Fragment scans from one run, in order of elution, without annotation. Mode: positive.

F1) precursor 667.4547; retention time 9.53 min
strong (>30%): 667.456
medium (5-30%): 99.079 108.085 117.090 215.146 221.155 447.291 664.461 665.345 665.453

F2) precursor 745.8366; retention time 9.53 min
strong (>30%): 745.837
medium (5-30%): 83.085 173.131 175.132 362.257 610.381 742.032 743.538 743.601 744.175

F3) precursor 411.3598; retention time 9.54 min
strong (>30%): 411.361
weak (<5%): 95.050 123.121 125.101 215.179 219.212 231.208 257.050 289.247 391.376

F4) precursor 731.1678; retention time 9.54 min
strong (>30%): 731.160
medium (5-30%): 108.084 137.105 166.128 175.135 261.132 727.496 729.162 729.537 729.587

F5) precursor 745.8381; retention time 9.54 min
strong (>30%): 487.305 745.840
medium (5-30%): 99.078 117.091 166.134 660.458 682.490 742.551 742.745 743.534

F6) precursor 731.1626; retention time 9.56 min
strong (>30%): 731.163
medium (5-30%): 87.047 99.084 108.086 166.127 291.223 438.783 727.496 729.188 729.532

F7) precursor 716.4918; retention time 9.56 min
strong (>30%): 716.487
medium (5-30%): 115.074 117.089 179.114 195.146 273.184 438.789 583.893 712.431 713.532

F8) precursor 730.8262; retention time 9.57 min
strong (>30%): 730.826
medium (5-30%): 108.087 117.093 157.131 554.373 727.006 727.503 727.567 727.995 729.189

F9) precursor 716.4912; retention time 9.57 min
strong (>30%): 175.132 233.177 713.535 716.488
medium (5-30%): 133.085 302.201 350.312 389.247 712.712 714.169

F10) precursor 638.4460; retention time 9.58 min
strong (>30%): 638.445
medium (5-30%): 87.046 236.241 249.108 283.270 345.242 635.435 635.473 635.605 636.447

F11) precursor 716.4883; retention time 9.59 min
strong (>30%): 117.087 166.133 716.484
medium (5-30%): 195.148 215.149 292.216 403.248 411.357 714.594 714.812

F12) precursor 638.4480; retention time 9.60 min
strong (>30%): 638.450
medium (5-30%): 253.105 635.397 635.461 635.971 636.426 636.501
weak (<5%): 325.874 506.308 632.498

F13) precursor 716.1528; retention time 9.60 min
strong (>30%): 716.151
medium (5-30%): 108.088 166.124 175.128 186.125 254.173 291.212 713.485 713.536 714.543

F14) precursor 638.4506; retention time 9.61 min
strong (>30%): 638.451
medium (5-30%): 283.266 284.270 391.292 635.421 636.539
weak (<5%): 345.246 510.944 570.358 635.478

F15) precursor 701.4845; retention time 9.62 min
strong (>30%): 701.480
medium (5-30%): 108.083 157.123 291.217 351.224 419.223 563.374 697.253 698.423 699.531

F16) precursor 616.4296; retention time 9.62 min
strong (>30%): 227.923 229.919 245.936 287.948 393.971 455.985 475.993 540.001 558.015 616.434

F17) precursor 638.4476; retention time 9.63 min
strong (>30%): 638.445
medium (5-30%): 219.095 265.263 297.290 346.204 624.704 635.524 635.966 636.366 636.470

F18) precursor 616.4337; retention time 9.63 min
strong (>30%): 246.921 289.944 309.949 331.954 393.973 413.974 475.992 477.986 540.004 616.438

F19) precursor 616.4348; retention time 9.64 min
strong (>30%): 227.926 245.938 290.924 331.952 455.985 475.991 477.986 540.005 558.015 616.432

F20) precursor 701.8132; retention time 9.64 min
strong (>30%): 701.808
medium (5-30%): 117.089 151.108 215.141 241.834 302.710 401.226 447.287 525.345 699.567

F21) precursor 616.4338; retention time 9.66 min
strong (>30%): 540.005 616.435
medium (5-30%): 227.924 229.921 245.936 289.943 331.948 475.992 477.989 558.019

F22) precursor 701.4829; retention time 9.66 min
strong (>30%): 701.481
medium (5-30%): 115.072 137.106 157.121 175.135 264.176 378.312 699.481 699.513 699.561

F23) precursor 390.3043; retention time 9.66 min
strong (>30%): 390.308
medium (5-30%): 87.055 111.081 111.116 125.034 150.024 216.027 285.281 388.214
weak (<5%): 145.099

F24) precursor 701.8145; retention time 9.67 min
strong (>30%): 701.813
medium (5-30%): 115.071 117.091 137.109 166.129 186.129 273.180 505.331 525.328 699.562

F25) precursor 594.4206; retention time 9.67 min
strong (>30%): 594.419
medium (5-30%): 149.136 157.077 321.238 349.156 354.135 433.071 466.525 584.390 592.428

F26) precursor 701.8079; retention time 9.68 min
strong (>30%): 701.810
medium (5-30%): 117.091 137.103 175.131 286.868 417.257 698.530 699.542 700.151
weak (<5%): 224.174

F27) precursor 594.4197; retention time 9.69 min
strong (>30%): 594.424
medium (5-30%): 133.090 183.097 357.306 367.144 477.231 590.715 591.390 591.486 592.428

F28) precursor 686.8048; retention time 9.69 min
strong (>30%): 403.243 686.803
medium (5-30%): 101.097 117.092 275.219 590.380 683.480 683.554 684.482 684.566

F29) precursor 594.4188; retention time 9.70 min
strong (>30%): 594.422
medium (5-30%): 174.993 249.116 283.258 305.147 319.188 343.713 487.291 591.559 592.441

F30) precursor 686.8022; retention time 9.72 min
strong (>30%): 686.799
medium (5-30%): 99.079 117.093 195.147 196.150 403.246 447.298 563.367 683.539 684.562

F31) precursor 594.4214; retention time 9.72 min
strong (>30%): 594.425
medium (5-30%): 95.049 109.101 211.046 252.966 267.006 275.125 291.079 359.054 591.982

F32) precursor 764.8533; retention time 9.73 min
strong (>30%): 764.852
medium (5-30%): 306.177 308.203 409.253 565.344 702.121 719.430 720.508 761.550 761.612

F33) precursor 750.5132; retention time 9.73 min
strong (>30%): 750.507
medium (5-30%): 137.108 175.134 244.168 305.873 505.331 612.901 619.405 747.535 748.858

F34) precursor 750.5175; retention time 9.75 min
strong (>30%): 95.086 247.830 331.238 478.990 589.424 675.440 709.468 746.526 746.818 748.516

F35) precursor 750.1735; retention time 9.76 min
strong (>30%): 750.177
medium (5-30%): 108.085 166.133 175.136 196.141 243.150 583.890 746.509 747.536 748.547

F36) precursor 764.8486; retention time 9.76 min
strong (>30%): 485.288 724.238 761.523 761.595 763.205 764.848
medium (5-30%): 87.043 244.173 246.026 438.290

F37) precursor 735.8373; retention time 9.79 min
strong (>30%): 733.510 735.835
medium (5-30%): 262.843 396.934 412.185 576.934 732.512 732.600 733.369 734.018

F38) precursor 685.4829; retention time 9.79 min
strong (>30%): 87.037 206.140 235.154 255.161 325.216 364.248 447.293 545.366 682.601 683.539

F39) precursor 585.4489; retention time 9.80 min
strong (>30%): 585.450
weak (<5%): 174.084 181.083 280.155 476.012 485.991 519.857 530.369 583.270 583.320

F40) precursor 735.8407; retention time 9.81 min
strong (>30%): 157.119 733.520 734.018 735.834
medium (5-30%): 173.076 175.131 505.335 516.421 518.848 732.546

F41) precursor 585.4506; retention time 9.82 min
strong (>30%): 585.449
weak (<5%): 109.069 282.822 390.319 449.468 529.385 558.017 559.031 583.300 583.375

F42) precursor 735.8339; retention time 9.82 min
strong (>30%): 735.835
medium (5-30%): 81.029 137.110 173.079 247.833 386.257 524.336 571.393 733.510 734.009

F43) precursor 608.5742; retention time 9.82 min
strong (>30%): 282.281 590.569 608.571
medium (5-30%): 284.291 352.338 580.579 581.591 591.558 605.429 606.591

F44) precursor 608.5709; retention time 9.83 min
strong (>30%): 282.279 590.562 605.416 608.576
medium (5-30%): 283.281 352.326 353.337 580.586 581.568 606.600

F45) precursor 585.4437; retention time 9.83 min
strong (>30%): 585.450
medium (5-30%): 160.993 163.074 283.119 397.734 417.228 476.002 558.030 559.031 583.401

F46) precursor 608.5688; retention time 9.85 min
strong (>30%): 282.279
medium (5-30%): 283.278 309.328 352.329 580.588 590.566 591.595 605.426 606.421 608.572

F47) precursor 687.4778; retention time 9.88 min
strong (>30%): 687.471
medium (5-30%): 166.127 306.211 307.210 342.225 415.951 467.305 590.050 685.434 685.925

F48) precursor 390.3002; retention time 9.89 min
strong (>30%): 123.113 143.074 166.094 167.102 195.130 202.082 242.043 278.105 346.101 388.124

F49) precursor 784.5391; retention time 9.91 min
strong (>30%): 784.543
medium (5-30%): 117.088 237.156 335.225 345.892 393.305 419.061 621.421 782.569 782.969

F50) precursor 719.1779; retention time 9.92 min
strong (>30%): 108.084 137.113 215.147 311.308 455.197 472.275 496.362 549.358 716.573 717.563

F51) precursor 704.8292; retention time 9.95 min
strong (>30%): 115.073 195.149 206.143 292.866 305.872 447.290 534.424 701.505 701.548 702.481

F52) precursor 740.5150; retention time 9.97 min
strong (>30%): 738.519 738.758 740.522
medium (5-30%): 311.292 698.692 720.828 737.164 737.387 737.500 738.994

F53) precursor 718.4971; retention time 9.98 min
strong (>30%): 336.727 718.498
medium (5-30%): 306.183 433.282 466.322 489.327 525.354 652.627 715.886 716.527

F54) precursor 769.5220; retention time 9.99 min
strong (>30%): 767.529 769.521
medium (5-30%): 191.068 201.129 267.167 417.276 564.377 766.863 767.586 767.754

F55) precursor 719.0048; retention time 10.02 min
strong (>30%): 495.257 719.001
medium (5-30%): 311.297 331.228 383.142 439.210 551.310 663.461 691.658 715.612

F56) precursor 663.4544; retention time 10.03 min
strong (>30%): 383.145 439.204 495.264 551.327 663.456
medium (5-30%): 327.079 496.269 552.336 607.391 608.405

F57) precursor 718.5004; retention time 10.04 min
strong (>30%): 383.142 439.202 495.263 551.326 718.500
medium (5-30%): 305.867 403.250 663.446 715.478 715.833

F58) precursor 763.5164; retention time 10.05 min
strong (>30%): 101.070
medium (5-30%): 81.072 238.824 518.822 706.142 706.481 706.822 707.150
weak (<5%): 99.079 101.050

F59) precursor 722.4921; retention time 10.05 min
strong (>30%): 685.437 686.440
medium (5-30%): 383.137 439.205 495.267 551.331 607.395 663.456 664.458 720.824

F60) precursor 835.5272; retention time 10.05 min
strong (>30%): 173.077
medium (5-30%): 435.275 685.444 832.884 833.560 833.897
weak (<5%): 174.082 784.531
